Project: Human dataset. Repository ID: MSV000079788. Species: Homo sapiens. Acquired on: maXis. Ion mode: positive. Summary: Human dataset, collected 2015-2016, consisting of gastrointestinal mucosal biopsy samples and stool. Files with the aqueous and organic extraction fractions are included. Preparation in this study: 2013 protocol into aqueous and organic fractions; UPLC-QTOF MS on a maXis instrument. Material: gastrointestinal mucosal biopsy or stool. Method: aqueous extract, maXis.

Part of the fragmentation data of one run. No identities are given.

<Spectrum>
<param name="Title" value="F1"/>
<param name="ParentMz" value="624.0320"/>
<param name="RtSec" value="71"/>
<mass_to_charge>393.9694 455.9866 475.9922 477.9878 540.0049 558.0154 622.0286</mass_to_charge>
<int>3 3 3 6 13 4 100</int>
</Spectrum>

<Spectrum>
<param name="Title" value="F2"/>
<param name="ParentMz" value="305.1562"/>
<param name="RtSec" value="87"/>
<mass_to_charge>121.1009 131.0853 162.1352 171.9401 172.0417 218.8629 221.8758 233.8711 234.1448 238.9444 261.1422 263.8958 264.9301 305.1568</mass_to_charge>
<int>8 10 9 9 8 8 9 7 9 9 7 7 9 100</int>
</Spectrum>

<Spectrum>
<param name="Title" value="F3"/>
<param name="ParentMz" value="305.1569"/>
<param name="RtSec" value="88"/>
<mass_to_charge>133.9891 148.0582 149.9410 157.0304 170.0971 189.0205 195.8764 202.0011 203.0307 212.8705 213.8832 245.1416 263.9030 305.1570</mass_to_charge>
<int>6 8 6 6 6 6 7 6 6 6 6 6 11 100</int>
</Spectrum>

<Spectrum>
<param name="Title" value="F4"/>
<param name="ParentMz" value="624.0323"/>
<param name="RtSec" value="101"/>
<mass_to_charge>393.9692 413.9762 415.9703 455.9875 475.9927 477.9875 540.0052 558.0144 622.0295</mass_to_charge>
<int>4 2 2 3 4 5 12 4 100</int>
</Spectrum>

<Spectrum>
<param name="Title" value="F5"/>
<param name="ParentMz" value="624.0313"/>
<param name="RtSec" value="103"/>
<mass_to_charge>393.9700 455.9857 475.9926 477.9886 540.0048 558.0162 622.0287 624.0313</mass_to_charge>
<int>4 3 3 5 12 4 100 2</int>
</Spectrum>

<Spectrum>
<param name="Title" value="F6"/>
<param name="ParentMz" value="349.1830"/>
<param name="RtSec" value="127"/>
<mass_to_charge>129.1014 132.0816 136.0612 151.9925 153.8213 183.0068 205.0267 221.0594 237.1166 238.1891 257.0022 261.1326 307.1351 349.1814</mass_to_charge>
<int>6 7 6 6 6 8 6 6 6 6 6 7 6 100</int>
</Spectrum>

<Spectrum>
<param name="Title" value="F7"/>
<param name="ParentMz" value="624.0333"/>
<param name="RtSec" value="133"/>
<mass_to_charge>393.9692 455.9868 475.9924 477.9874 540.0043 541.0076 558.0143 622.0285 624.0300</mass_to_charge>
<int>3 2 3 4 13 2 5 100 3</int>
</Spectrum>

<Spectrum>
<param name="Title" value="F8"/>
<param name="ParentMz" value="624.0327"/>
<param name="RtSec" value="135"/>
<mass_to_charge>331.9524 393.9700 413.9767 455.9871 475.9922 477.9877 540.0043 558.0143 622.0287 624.0322</mass_to_charge>
<int>2 3 2 3 3 5 14 4 100 3</int>
</Spectrum>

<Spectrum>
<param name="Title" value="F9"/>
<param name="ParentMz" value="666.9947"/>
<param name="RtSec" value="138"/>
<mass_to_charge>136.0611 152.0585 250.9898 393.9743 431.2299 471.0415 480.9726 540.0018 582.0083 602.0194 622.0267 622.1367 623.0339 624.0332</mass_to_charge>
<int>9 6 5 4 4 4 4 12 4 4 100 5 20 5</int>
</Spectrum>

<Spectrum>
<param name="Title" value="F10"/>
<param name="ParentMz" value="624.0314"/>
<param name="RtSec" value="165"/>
<mass_to_charge>331.9527 393.9695 455.9857 475.9922 477.9879 540.0049 558.0162 622.0287 624.0330</mass_to_charge>
<int>2 3 3 3 6 13 4 100 2</int>
</Spectrum>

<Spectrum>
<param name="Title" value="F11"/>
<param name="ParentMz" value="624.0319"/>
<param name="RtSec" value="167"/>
<mass_to_charge>393.9693 415.9718 455.9863 475.9930 477.9881 540.0050 558.0157 622.0289 624.0313</mass_to_charge>
<int>4 2 2 3 5 14 4 100 2</int>
</Spectrum>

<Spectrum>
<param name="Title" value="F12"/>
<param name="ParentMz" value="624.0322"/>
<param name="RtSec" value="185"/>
<mass_to_charge>331.9533 393.9695 455.9877 475.9920 477.9887 540.0046 558.0151 622.0290 624.0322</mass_to_charge>
<int>2 3 2 3 5 12 4 100 2</int>
</Spectrum>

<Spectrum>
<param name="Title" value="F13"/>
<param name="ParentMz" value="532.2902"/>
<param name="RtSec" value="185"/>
<mass_to_charge>98.9882 115.0855 116.0749 126.8304 157.1315 175.1195 212.0882 229.1328 236.1750 254.8908 396.0938 419.2325 444.1040 532.2903</mass_to_charge>
<int>16 32 16 14 24 43 15 16 15 16 14 16 15 100</int>
</Spectrum>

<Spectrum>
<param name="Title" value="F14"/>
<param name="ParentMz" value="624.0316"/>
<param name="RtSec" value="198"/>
<mass_to_charge>393.9697 455.9863 475.9931 477.9890 540.0057 558.0148 622.0291 624.0326</mass_to_charge>
<int>3 3 3 5 11 4 100 2</int>
</Spectrum>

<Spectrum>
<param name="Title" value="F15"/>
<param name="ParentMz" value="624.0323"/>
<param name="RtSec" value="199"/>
<mass_to_charge>393.9684 413.9760 455.9872 475.9915 477.9879 540.0058 558.0150 622.0287 624.0327</mass_to_charge>
<int>3 3 2 2 6 10 4 100 2</int>
</Spectrum>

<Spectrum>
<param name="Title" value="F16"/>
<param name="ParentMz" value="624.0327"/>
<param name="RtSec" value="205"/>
<mass_to_charge>393.9697 455.9861 475.9924 477.9878 540.0048 558.0161 622.0290</mass_to_charge>
<int>3 3 3 6 12 5 100</int>
</Spectrum>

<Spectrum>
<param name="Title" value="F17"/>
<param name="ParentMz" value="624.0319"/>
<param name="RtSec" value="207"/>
<mass_to_charge>393.9698 455.9848 475.9917 477.9870 540.0046 558.0144 622.0286 624.0306</mass_to_charge>
<int>3 3 3 5 14 5 100 2</int>
</Spectrum>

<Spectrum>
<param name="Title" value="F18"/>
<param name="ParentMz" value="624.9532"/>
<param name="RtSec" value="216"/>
<mass_to_charge>289.9442 331.9535 393.9706 413.9757 455.9885 475.9946 477.9892 540.0074 541.0081 558.0167 622.0312 623.0345</mass_to_charge>
<int>2 3 4 4 4 4 5 13 4 5 100 31</int>
</Spectrum>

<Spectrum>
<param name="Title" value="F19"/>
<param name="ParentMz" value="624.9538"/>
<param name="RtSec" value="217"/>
<mass_to_charge>331.9523 393.9705 413.9752 415.9701 455.9887 475.9943 477.9873 540.0062 541.0089 558.0160 622.0303 623.0324</mass_to_charge>
<int>3 3 3 4 3 3 7 13 3 5 100 25</int>
</Spectrum>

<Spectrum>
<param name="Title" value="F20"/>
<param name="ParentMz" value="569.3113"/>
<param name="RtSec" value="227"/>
<mass_to_charge>106.9604 113.0559 129.1031 159.0520 170.0090 229.0990 265.0273 281.9612 336.0511 368.7751 372.1993 453.3518 540.0054 569.3115</mass_to_charge>
<int>6 4 5 5 4 7 4 6 4 4 5 9 4 100</int>
</Spectrum>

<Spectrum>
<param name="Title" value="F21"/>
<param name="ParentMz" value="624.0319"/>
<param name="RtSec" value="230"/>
<mass_to_charge>393.9688 455.9856 475.9933 477.9876 540.0050 558.0152 622.0289</mass_to_charge>
<int>4 3 3 5 12 4 100</int>
</Spectrum>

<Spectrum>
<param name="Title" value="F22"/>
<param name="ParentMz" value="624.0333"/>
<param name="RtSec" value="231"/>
<mass_to_charge>393.9693 415.9716 455.9853 475.9930 477.9884 540.0046 558.0175 622.0291 624.0323</mass_to_charge>
<int>3 2 3 3 5 12 4 100 2</int>
</Spectrum>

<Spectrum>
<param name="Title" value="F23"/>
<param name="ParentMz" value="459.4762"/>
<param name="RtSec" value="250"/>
<mass_to_charge>110.0715 120.0798 130.0842 136.0759 162.1035 166.0587 235.1170 236.1272 237.1229 238.1210 257.1395 263.1040 397.6833 400.1577</mass_to_charge>
<int>100 46 32 60 34 28 40 20 76 22 28 22 20 20</int>
</Spectrum>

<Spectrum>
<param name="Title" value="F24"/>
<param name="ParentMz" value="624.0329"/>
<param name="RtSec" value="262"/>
<mass_to_charge>331.9540 393.9691 413.9763 415.9721 455.9871 475.9926 477.9879 540.0048 558.0146 622.0288 624.0311</mass_to_charge>
<int>2 4 3 3 2 4 5 14 5 100 3</int>
</Spectrum>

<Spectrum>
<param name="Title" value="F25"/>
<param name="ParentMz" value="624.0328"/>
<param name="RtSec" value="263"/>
<mass_to_charge>331.9524 393.9699 413.9764 415.9711 455.9862 475.9912 477.9882 540.0050 541.0062 558.0161 622.0285 624.0316</mass_to_charge>
<int>2 4 2 3 3 3 5 12 2 5 100 2</int>
</Spectrum>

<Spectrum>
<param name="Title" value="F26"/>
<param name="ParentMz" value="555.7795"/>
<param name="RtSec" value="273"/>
<mass_to_charge>120.0777 129.1022 147.0760 155.0812 155.1188 169.0962 185.1634 197.0925 217.0806 219.1123 242.1822 261.0899 275.1742 364.1531</mass_to_charge>
<int>24 48 27 22 25 20 25 20 30 25 21 100 45 41</int>
</Spectrum>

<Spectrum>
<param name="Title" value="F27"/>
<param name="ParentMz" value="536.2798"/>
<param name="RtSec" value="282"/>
<mass_to_charge>120.0806 158.0954 181.0977 199.1072 206.0995 207.1035 212.1400 233.1632 248.1593 251.1202 252.1221 279.1178 349.2074 446.2617</mass_to_charge>
<int>49 16 21 14 47 13 14 12 24 100 18 17 16 45</int>
</Spectrum>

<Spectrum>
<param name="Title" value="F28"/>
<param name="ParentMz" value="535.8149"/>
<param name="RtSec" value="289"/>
<mass_to_charge>88.0811 133.0853 144.0769 188.1027 188.9878 221.1350 250.0900 259.0843 328.0609 345.8581 480.2794 481.2619 496.8916 515.5626</mass_to_charge>
<int>51 96 79 100 47 74 46 54 51 58 46 53 46 54</int>
</Spectrum>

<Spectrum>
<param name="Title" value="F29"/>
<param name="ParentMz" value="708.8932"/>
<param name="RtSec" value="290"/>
<mass_to_charge>120.0797 129.1015 131.0830 171.0733 216.1278 233.1648 261.1602 270.1442 314.2030 332.1933 456.2428 498.2554 527.2767 611.3492</mass_to_charge>
<int>73 33 15 16 29 100 77 34 19 26 16 20 20 20</int>
</Spectrum>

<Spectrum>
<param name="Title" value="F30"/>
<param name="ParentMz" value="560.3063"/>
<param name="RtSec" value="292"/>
<mass_to_charge>110.0692 132.0750 133.0845 144.0755 151.1019 152.0560 177.1090 226.1510 287.1382 318.9302 347.6829 469.0117 558.3174 560.3072</mass_to_charge>
<int>8 5 9 5 7 9 8 5 5 6 5 5 6 100</int>
</Spectrum>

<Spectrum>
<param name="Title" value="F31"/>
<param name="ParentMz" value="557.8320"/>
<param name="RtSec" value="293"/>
<mass_to_charge>122.0650 133.0855 144.0769 152.0536 166.0890 177.1107 188.1007 199.0990 265.2086 300.1452 333.2041 376.8868 434.1614 463.3380</mass_to_charge>
<int>37 49 70 52 64 100 69 44 33 32 39 56 32 32</int>
</Spectrum>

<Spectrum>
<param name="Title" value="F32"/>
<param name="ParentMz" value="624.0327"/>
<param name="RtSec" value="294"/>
<mass_to_charge>393.9707 455.9861 475.9926 477.9878 540.0051 558.0151 622.0292</mass_to_charge>
<int>3 3 3 5 12 4 100</int>
</Spectrum>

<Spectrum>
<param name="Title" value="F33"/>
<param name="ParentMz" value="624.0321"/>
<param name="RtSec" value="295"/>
<mass_to_charge>331.9527 351.9587 393.9702 413.9765 455.9861 475.9923 477.9888 540.0053 558.0140 622.0291 624.0333</mass_to_charge>
<int>2 2 3 2 3 3 5 12 4 100 2</int>
</Spectrum>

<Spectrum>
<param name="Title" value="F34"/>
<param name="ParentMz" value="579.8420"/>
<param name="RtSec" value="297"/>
<mass_to_charge>103.0719 118.0665 123.0534 129.1016 133.0842 144.0764 166.0920 177.1098 226.1511 265.1666 285.0908 331.0271 331.9029 552.9232</mass_to_charge>
<int>55 54 55 100 78 67 58 77 58 57 56 55 57 62</int>
</Spectrum>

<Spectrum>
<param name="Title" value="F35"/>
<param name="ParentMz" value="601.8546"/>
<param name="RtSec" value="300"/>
<mass_to_charge>122.0625 133.0845 142.0922 144.0751 166.0891 177.1112 188.1027 210.1093 211.1196 219.1250 221.1326 328.2049 459.1544 581.2507</mass_to_charge>
<int>30 100 28 30 59 58 45 27 28 33 27 28 27 27</int>
</Spectrum>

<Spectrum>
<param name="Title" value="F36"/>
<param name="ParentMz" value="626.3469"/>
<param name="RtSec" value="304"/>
<mass_to_charge>125.9901 130.9760 144.0749 290.9252 478.9904 539.9976 541.0098 542.0107 559.0099 622.0319 623.0295 623.1204 624.0314 626.3457</mass_to_charge>
<int>5 5 5 5 5 8 18 7 5 6 100 5 42 22</int>
</Spectrum>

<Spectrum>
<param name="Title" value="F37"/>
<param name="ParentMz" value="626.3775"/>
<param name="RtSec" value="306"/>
<mass_to_charge>102.0671 129.1017 133.0847 177.1131 413.9773 477.9889 540.0029 541.0070 542.0152 558.0210 560.0073 622.0209 623.0299 624.0330</mass_to_charge>
<int>11 7 23 8 6 7 6 10 5 6 6 10 100 34</int>
</Spectrum>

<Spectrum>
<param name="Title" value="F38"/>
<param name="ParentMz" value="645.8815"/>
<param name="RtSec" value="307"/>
<mass_to_charge>110.0728 124.0834 133.0845 144.0779 155.1035 166.0896 177.1122 188.1089 202.0945 221.1386 255.1404 311.2982 329.1744 644.0043</mass_to_charge>
<int>29 29 81 100 30 41 87 34 27 58 39 27 29 79</int>
</Spectrum>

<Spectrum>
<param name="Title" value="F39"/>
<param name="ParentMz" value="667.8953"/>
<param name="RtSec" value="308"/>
<mass_to_charge>102.0659 124.0787 129.1031 133.0850 144.0748 155.0962 166.0900 177.1120 188.1016 221.1379 287.1408 540.0074 622.0257 623.0333</mass_to_charge>
<int>11 15 10 35 33 9 47 39 24 13 9 19 100 23</int>
</Spectrum>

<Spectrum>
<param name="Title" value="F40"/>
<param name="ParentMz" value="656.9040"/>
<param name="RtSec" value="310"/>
<mass_to_charge>125.0326 133.0832 144.0770 155.0974 166.0898 177.1105 209.0970 221.1392 272.9992 383.1895 383.2314 435.2390 450.2494 526.2874</mass_to_charge>
<int>16 100 25 25 20 24 16 33 16 17 16 16 16 17</int>
</Spectrum>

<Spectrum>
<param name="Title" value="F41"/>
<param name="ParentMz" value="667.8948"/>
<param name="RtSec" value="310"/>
<mass_to_charge>102.0653 115.0791 133.0856 166.0911 177.1130 221.1375 226.1589 243.1199 261.0139 332.2216 415.9666 619.2809 622.0289 623.0302</mass_to_charge>
<int>6 6 15 8 13 8 8 6 6 7 6 6 100 12</int>
</Spectrum>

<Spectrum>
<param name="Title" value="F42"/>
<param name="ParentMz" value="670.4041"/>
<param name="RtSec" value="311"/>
<mass_to_charge>102.0670 124.0788 133.0852 146.0931 155.0985 164.1130 175.0979 175.1163 177.1129 199.1214 323.2043 540.0072 622.0266 623.0240</mass_to_charge>
<int>69 63 100 29 33 14 16 15 75 21 16 16 69 27</int>
</Spectrum>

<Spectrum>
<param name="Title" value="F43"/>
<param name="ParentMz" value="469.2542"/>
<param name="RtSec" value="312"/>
<mass_to_charge>133.0848 138.0313 144.0766 147.0348 165.0324 166.0894 174.0710 177.1116 203.0167 204.0745 251.0794 365.1504 467.2434 469.2559</mass_to_charge>
<int>100 59 72 57 50 83 60 78 36 54 45 43 50 46</int>
</Spectrum>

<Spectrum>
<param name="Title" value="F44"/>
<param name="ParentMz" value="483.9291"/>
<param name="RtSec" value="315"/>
<mass_to_charge>133.0834 138.0326 144.0767 147.0376 166.0913 177.1101 188.1038 233.0693 277.0921 347.1637 409.1678 481.9288 482.2682 483.9240</mass_to_charge>
<int>39 51 92 60 42 96 50 38 56 43 38 41 39 100</int>
</Spectrum>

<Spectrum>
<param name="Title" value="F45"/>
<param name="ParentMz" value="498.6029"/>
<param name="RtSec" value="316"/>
<mass_to_charge>133.0861 138.0316 144.0751 147.0374 160.0448 166.0883 177.1118 182.0580 210.1157 221.1388 277.0957 496.6010 496.9359 498.6053</mass_to_charge>
<int>41 31 48 23 31 29 100 29 34 23 40 63 54 58</int>
</Spectrum>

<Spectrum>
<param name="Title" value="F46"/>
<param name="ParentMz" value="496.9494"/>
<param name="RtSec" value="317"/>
<mass_to_charge>124.0808 133.0845 138.0325 144.0752 147.0379 166.0898 177.1114 207.0525 218.0934 233.0695 251.0829 262.1262 276.1586 277.0951</mass_to_charge>
<int>51 93 48 100 41 60 71 38 71 49 34 60 35 54</int>
</Spectrum>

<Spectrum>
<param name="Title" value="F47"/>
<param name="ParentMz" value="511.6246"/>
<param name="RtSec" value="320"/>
<mass_to_charge>133.0859 144.0775 147.0360 166.0888 174.0741 177.1119 182.0578 204.0704 205.0168 210.1144 277.0887 306.1504 375.2043 479.2403</mass_to_charge>
<int>100 57 74 57 45 47 57 37 33 38 44 39 59 35</int>
</Spectrum>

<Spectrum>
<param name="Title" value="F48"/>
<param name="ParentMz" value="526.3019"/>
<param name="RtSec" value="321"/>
<mass_to_charge>102.0678 133.0859 139.0517 144.0760 147.0355 152.0566 160.0445 166.0882 177.1113 182.0582 221.1349 232.1292 233.0675 251.0792</mass_to_charge>
<int>23 100 22 73 30 23 22 42 71 41 40 26 29 23</int>
</Spectrum>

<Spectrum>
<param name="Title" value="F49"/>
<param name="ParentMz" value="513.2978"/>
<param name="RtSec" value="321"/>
<mass_to_charge>102.0665 124.0800 133.0860 144.0766 146.0929 155.0956 168.1077 177.1103 188.1020 221.1371 283.1762 349.1824 393.1995 437.2359</mass_to_charge>
<int>47 50 100 11 21 17 11 45 11 18 14 14 16 15</int>
</Spectrum>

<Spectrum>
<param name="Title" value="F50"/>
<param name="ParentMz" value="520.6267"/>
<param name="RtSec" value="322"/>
<mass_to_charge>102.0651 124.0803 131.0699 133.0856 144.0766 152.0596 166.0887 174.0702 177.1126 188.1028 210.1136 221.1397 277.0953 349.1851</mass_to_charge>
<int>20 20 20 100 37 19 35 30 55 22 24 33 23 19</int>
</Spectrum>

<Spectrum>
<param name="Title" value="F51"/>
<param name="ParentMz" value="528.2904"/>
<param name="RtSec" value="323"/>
<mass_to_charge>102.0668 117.0880 124.0810 133.0844 134.0901 144.0778 146.0906 155.0991 166.0867 168.1033 177.1129 178.1150 221.1362 393.2104</mass_to_charge>
<int>85 30 46 100 27 68 69 27 48 29 70 33 41 49</int>
</Spectrum>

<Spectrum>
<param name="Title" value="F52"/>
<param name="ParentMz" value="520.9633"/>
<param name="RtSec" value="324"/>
<mass_to_charge>89.0595 102.0666 111.0730 113.0622 115.0747 124.0805 133.0852 146.0940 155.0978 177.1114 221.1389 239.1475 246.9940 327.0789</mass_to_charge>
<int>6 100 11 11 11 23 89 31 14 53 9 11 6 6</int>
</Spectrum>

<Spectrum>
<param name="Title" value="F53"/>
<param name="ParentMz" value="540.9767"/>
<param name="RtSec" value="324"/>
<mass_to_charge>102.0669 133.0867 138.0330 144.0762 147.0372 166.0897 177.1103 182.0572 188.1017 189.0451 221.1381 232.1322 233.0691 479.2400</mass_to_charge>
<int>23 62 26 54 23 65 100 24 22 28 32 29 25 25</int>
</Spectrum>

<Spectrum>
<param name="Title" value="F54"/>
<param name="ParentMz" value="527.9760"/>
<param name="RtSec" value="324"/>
<mass_to_charge>102.0658 124.0798 131.0672 133.0857 134.0868 144.0771 146.0936 177.1118 221.1337 243.1416 313.0333 331.1768 349.1866 525.2826</mass_to_charge>
<int>29 17 13 100 13 30 43 51 13 13 12 14 17 15</int>
</Spectrum>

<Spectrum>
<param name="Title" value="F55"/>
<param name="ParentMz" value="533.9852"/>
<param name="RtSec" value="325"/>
<mass_to_charge>102.0677 124.0782 133.0855 137.0604 159.1023 177.1110 196.0861 221.1354 265.1617 375.1930 393.2115 427.7657 481.2573 525.6085</mass_to_charge>
<int>57 45 100 32 21 100 29 24 23 25 32 23 22 20</int>
</Spectrum>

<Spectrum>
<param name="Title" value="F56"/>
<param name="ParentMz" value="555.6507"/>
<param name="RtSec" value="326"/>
<mass_to_charge>102.0660 133.0850 138.0299 144.0760 147.0371 160.0457 166.0879 177.1104 178.1147 188.1016 210.1143 221.1356 265.1614 525.2790</mass_to_charge>
<int>18 89 24 75 21 18 100 77 24 35 19 41 18 18</int>
</Spectrum>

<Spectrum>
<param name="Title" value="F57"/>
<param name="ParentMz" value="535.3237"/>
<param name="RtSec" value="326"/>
<mass_to_charge>51.9741 102.0670 111.0733 124.0797 133.0850 134.0872 146.0931 155.0998 175.0963 177.1109 248.8719 364.2051 369.9137 459.2825</mass_to_charge>
<int>5 30 5 21 100 10 13 16 6 45 4 4 4 4</int>
</Spectrum>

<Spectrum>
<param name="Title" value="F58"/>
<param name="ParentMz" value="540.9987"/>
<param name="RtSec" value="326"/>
<mass_to_charge>102.0682 124.0807 133.0854 144.0771 146.0921 155.0999 166.0896 175.0938 177.1109 221.1376 222.1426 243.1203 393.2026 481.2669</mass_to_charge>
<int>24 33 100 57 47 20 18 13 54 18 15 17 19 17</int>
</Spectrum>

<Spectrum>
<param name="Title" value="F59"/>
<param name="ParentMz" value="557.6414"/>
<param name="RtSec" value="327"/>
<mass_to_charge>133.0869 144.0766 147.0323 160.0482 166.0867 177.1141 182.0598 188.1052 265.1632 349.1895 375.1964 555.3067 555.6355 557.6402</mass_to_charge>
<int>96 95 36 25 57 73 41 35 24 25 27 46 50 100</int>
</Spectrum>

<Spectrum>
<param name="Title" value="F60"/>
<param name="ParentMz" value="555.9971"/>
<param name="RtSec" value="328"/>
<mass_to_charge>102.0675 124.0786 133.0848 144.0756 146.0933 155.0975 166.0886 168.1095 177.1115 178.1158 188.0991 347.1609 437.2373 525.2825</mass_to_charge>
<int>38 26 100 31 40 10 34 10 69 11 11 11 10 16</int>
</Spectrum>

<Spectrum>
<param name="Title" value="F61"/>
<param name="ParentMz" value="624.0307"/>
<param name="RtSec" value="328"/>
<mass_to_charge>393.9699 455.9864 475.9907 477.9893 540.0056 558.0151 622.0290 624.0328</mass_to_charge>
<int>3 3 2 5 13 4 100 2</int>
</Spectrum>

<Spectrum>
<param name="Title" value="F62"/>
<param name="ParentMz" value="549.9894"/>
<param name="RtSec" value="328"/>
<mass_to_charge>73.0904 102.0666 117.9845 124.0795 133.0852 134.0884 146.0913 155.0981 166.0886 174.0736 177.1124 178.1153 188.0982 221.1437</mass_to_charge>
<int>9 52 11 54 100 24 17 9 13 9 39 10 9 9</int>
</Spectrum>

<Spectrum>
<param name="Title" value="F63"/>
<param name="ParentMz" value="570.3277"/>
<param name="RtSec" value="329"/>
<mass_to_charge>133.0849 144.0762 147.0392 152.0560 166.0914 175.0848 177.1113 182.0571 184.0740 206.7810 207.0542 221.1382 437.2336 481.2595</mass_to_charge>
<int>100 58 16 28 28 22 71 22 17 15 16 34 16 27</int>
</Spectrum>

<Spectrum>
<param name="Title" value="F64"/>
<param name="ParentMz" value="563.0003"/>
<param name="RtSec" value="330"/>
<mass_to_charge>89.0588 102.0674 117.0935 124.0802 133.0853 134.0895 146.0934 155.0997 177.1120 178.1132 188.1008 221.1391 313.2161 413.8695</mass_to_charge>
<int>6 18 6 21 100 8 14 21 49 7 6 8 7 6</int>
</Spectrum>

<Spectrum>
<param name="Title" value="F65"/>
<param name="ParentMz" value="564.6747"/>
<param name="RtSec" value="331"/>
<mass_to_charge>101.9088 102.0672 106.9830 124.0805 133.0854 134.0943 146.0937 168.1022 169.1342 173.1251 177.1117 188.1008 326.9857 473.1925</mass_to_charge>
<int>7 56 7 25 100 8 22 7 7 7 42 8 8 9</int>
</Spectrum>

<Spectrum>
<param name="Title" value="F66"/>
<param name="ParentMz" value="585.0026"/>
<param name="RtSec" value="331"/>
<mass_to_charge>102.0664 133.0858 134.0859 144.0766 146.0905 166.0873 177.1124 188.1012 210.1149 221.1337 310.9933 331.1790 419.2206 523.2809</mass_to_charge>
<int>28 100 27 24 28 27 58 27 20 21 21 22 24 26</int>
</Spectrum>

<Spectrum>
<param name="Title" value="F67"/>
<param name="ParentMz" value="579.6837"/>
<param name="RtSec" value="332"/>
<mass_to_charge>102.0664 124.0793 131.0688 133.0856 134.0875 146.0934 152.0544 155.0969 159.1009 168.0992 177.1104 185.1151 219.1251 338.3803</mass_to_charge>
<int>73 77 13 100 16 30 10 20 12 19 66 10 13 10</int>
</Spectrum>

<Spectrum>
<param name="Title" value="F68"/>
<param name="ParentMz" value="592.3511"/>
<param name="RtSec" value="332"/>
<mass_to_charge>102.0667 124.0803 133.0855 137.0599 144.0764 166.0880 177.1116 188.1059 221.1389 244.1625 305.1548 349.1783 569.3029 581.3117</mass_to_charge>
<int>43 46 100 27 31 36 64 26 50 21 20 27 19 20</int>
</Spectrum>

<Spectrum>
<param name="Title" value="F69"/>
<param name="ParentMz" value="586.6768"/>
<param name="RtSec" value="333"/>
<mass_to_charge>102.0651 124.0815 133.0844 134.0904 144.0747 155.0997 166.0887 177.1084 178.1165 221.1404 309.1871 350.3679 507.2871 525.2971</mass_to_charge>
<int>41 13 100 13 24 44 29 60 15 32 18 14 17 13</int>
</Spectrum>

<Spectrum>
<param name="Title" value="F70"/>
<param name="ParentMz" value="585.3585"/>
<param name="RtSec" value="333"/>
<mass_to_charge>78.9967 102.0659 124.0790 133.0857 155.0961 166.0916 177.1104 185.1318 221.1395 305.1495 309.1871 393.2173 403.9137 558.0163</mass_to_charge>
<int>19 56 30 100 21 24 44 17 25 25 19 18 17 46</int>
</Spectrum>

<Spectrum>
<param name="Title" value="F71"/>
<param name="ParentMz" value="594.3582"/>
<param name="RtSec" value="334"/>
<mass_to_charge>102.0658 111.0720 120.0788 124.0788 129.1004 131.0690 133.0852 146.0917 155.0977 168.1052 177.1117 178.1124 199.1327 478.3041</mass_to_charge>
<int>58 17 10 42 15 18 100 24 33 13 52 11 15 9</int>
</Spectrum>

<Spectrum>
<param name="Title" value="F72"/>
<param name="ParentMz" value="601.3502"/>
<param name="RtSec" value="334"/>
<mass_to_charge>102.0680 124.0787 133.0847 144.0747 146.0912 155.0978 175.0980 177.1110 188.1048 199.0928 215.1265 221.1369 287.1417 595.3344</mass_to_charge>
<int>48 36 100 25 25 29 16 69 22 16 36 25 16 18</int>
</Spectrum>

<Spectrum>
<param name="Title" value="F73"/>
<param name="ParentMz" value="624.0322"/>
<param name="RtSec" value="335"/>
<mass_to_charge>393.9702 413.9775 455.9869 475.9927 477.9894 540.0052 541.0079 558.0153 622.0289</mass_to_charge>
<int>3 2 3 3 4 14 2 5 100</int>
</Spectrum>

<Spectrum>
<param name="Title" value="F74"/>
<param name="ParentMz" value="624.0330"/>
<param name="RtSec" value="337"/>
<mass_to_charge>393.9710 413.9747 415.9705 455.9874 475.9939 477.9876 540.0053 558.0154 622.0289 624.0336</mass_to_charge>
<int>3 2 2 3 3 5 14 4 100 2</int>
</Spectrum>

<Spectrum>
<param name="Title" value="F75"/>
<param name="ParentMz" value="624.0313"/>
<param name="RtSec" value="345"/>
<mass_to_charge>393.9697 413.9746 415.9693 455.9863 475.9939 477.9883 540.0047 541.0092 558.0154 622.0287 624.0311</mass_to_charge>
<int>3 2 2 3 3 5 14 3 5 100 2</int>
</Spectrum>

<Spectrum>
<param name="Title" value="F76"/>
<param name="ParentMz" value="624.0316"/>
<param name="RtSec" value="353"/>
<mass_to_charge>331.9539 393.9679 455.9856 475.9934 477.9877 540.0048 558.0149 622.0291 624.0334</mass_to_charge>
<int>3 3 3 3 6 13 5 100 3</int>
</Spectrum>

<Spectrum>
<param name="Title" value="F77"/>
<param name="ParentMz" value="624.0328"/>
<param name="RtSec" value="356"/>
<mass_to_charge>331.9535 393.9701 413.9779 455.9864 475.9916 477.9881 540.0056 541.0068 558.0145 622.0294 624.0334</mass_to_charge>
<int>2 4 2 3 2 5 13 2 4 100 2</int>
</Spectrum>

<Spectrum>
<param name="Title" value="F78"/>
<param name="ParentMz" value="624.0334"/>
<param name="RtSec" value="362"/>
<mass_to_charge>393.9691 413.9763 415.9728 455.9866 475.9923 477.9892 540.0035 541.0071 558.0140 622.0286 624.0326</mass_to_charge>
<int>3 2 2 2 3 5 13 2 4 100 2</int>
</Spectrum>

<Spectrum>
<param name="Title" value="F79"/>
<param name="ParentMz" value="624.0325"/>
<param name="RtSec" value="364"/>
<mass_to_charge>393.9692 413.9771 415.9722 455.9874 475.9930 477.9891 540.0051 558.0162 622.0294 624.0354</mass_to_charge>
<int>3 3 2 3 3 6 13 4 100 3</int>
</Spectrum>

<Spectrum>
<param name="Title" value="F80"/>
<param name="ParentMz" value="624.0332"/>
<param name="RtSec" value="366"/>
<mass_to_charge>393.9699 415.9716 475.9920 477.9885 540.0057 558.0151 622.0289 624.0321</mass_to_charge>
<int>3 2 4 5 13 4 100 2</int>
</Spectrum>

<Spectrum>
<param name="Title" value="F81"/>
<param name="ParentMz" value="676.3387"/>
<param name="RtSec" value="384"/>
<mass_to_charge>104.0527 129.1021 188.0700 203.1211 205.0961 217.0838 245.0952 276.1330 344.1623 364.1510 413.1823 431.1940 532.2860 542.2294</mass_to_charge>
<int>47 33 100 19 32 32 96 17 36 26 21 17 22 20</int>
</Spectrum>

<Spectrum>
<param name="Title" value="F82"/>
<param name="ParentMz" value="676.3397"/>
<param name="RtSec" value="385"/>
<mass_to_charge>104.0525 120.0804 129.1011 159.0918 188.0701 203.1198 205.0968 217.0818 242.1870 245.0955 276.1333 344.1628 364.1493 413.1841</mass_to_charge>
<int>81 26 40 21 81 26 52 33 21 100 18 46 32 20</int>
</Spectrum>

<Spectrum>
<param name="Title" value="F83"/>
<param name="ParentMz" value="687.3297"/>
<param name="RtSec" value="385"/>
<mass_to_charge>104.0534 120.0826 129.1034 159.0917 188.0694 203.1201 205.0949 245.0946 298.1137 316.1454 344.1615 532.2785 664.8325 687.3344</mass_to_charge>
<int>51 28 33 53 100 29 44 62 27 22 40 26 22 37</int>
</Spectrum>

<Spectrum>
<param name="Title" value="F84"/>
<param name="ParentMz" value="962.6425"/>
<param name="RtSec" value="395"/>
<mass_to_charge>120.0800 129.1017 172.0707 213.0868 215.1379 216.0967 225.0961 259.1082 356.1423 403.1644 478.2414 716.4437 823.5059 824.0044</mass_to_charge>
<int>100 96 33 30 44 63 46 35 41 36 28 53 45 29</int>
</Spectrum>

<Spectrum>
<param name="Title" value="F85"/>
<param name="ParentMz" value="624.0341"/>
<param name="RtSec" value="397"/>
<mass_to_charge>289.9432 331.9530 393.9702 413.9754 415.9726 455.9876 475.9933 477.9893 540.0050 558.0168 622.0289 624.0344</mass_to_charge>
<int>2 2 4 2 2 2 3 6 14 5 100 2</int>
</Spectrum>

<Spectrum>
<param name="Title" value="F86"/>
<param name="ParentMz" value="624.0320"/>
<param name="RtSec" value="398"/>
<mass_to_charge>331.9547 393.9699 413.9757 415.9706 455.9853 475.9931 477.9888 540.0060 558.0150 622.0293 624.0338</mass_to_charge>
<int>2 3 2 2 3 3 6 13 5 100 2</int>
</Spectrum>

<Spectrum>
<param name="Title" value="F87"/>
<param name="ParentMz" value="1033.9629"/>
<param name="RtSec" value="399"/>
<mass_to_charge>120.0797 129.1011 173.1258 186.1216 201.1229 216.0981 233.0597 244.0920 259.1078 420.7037 456.1952 823.5029 823.9943 824.0319</mass_to_charge>
<int>100 79 34 39 40 37 30 31 39 36 31 31 40 39</int>
</Spectrum>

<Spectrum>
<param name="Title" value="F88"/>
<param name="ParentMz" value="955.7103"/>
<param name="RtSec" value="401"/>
<mass_to_charge>120.0795 129.1011 159.0906 167.0820 187.0709 213.0860 216.0933 235.1255 244.1253 259.1059 286.1379 357.1572 420.6926 824.0084</mass_to_charge>
<int>55 100 49 36 26 29 49 26 27 47 27 28 26 44</int>
</Spectrum>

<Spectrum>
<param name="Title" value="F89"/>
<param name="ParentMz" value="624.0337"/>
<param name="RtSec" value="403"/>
<mass_to_charge>393.9712 455.9872 475.9924 477.9876 540.0046 558.0143 622.0292 624.0319</mass_to_charge>
<int>3 3 3 5 13 5 100 2</int>
</Spectrum>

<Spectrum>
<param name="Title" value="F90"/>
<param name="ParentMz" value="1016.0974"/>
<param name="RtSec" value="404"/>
<mass_to_charge>120.0796 129.1000 136.0751 159.0723 159.0935 185.1291 187.0718 198.0944 216.1304 217.0805 240.1342 277.1193 630.4215 716.9427</mass_to_charge>
<int>100 37 26 27 29 29 33 39 27 39 29 31 36 29</int>
</Spectrum>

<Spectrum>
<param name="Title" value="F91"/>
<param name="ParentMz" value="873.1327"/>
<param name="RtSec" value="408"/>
<mass_to_charge>110.0709 120.0794 129.1021 130.0642 136.0755 157.0970 159.0913 167.0818 183.1484 312.1536 500.2325 812.4330 812.7643 813.1024</mass_to_charge>
<int>39 29 100 25 59 16 54 15 24 18 17 18 20 16</int>
</Spectrum>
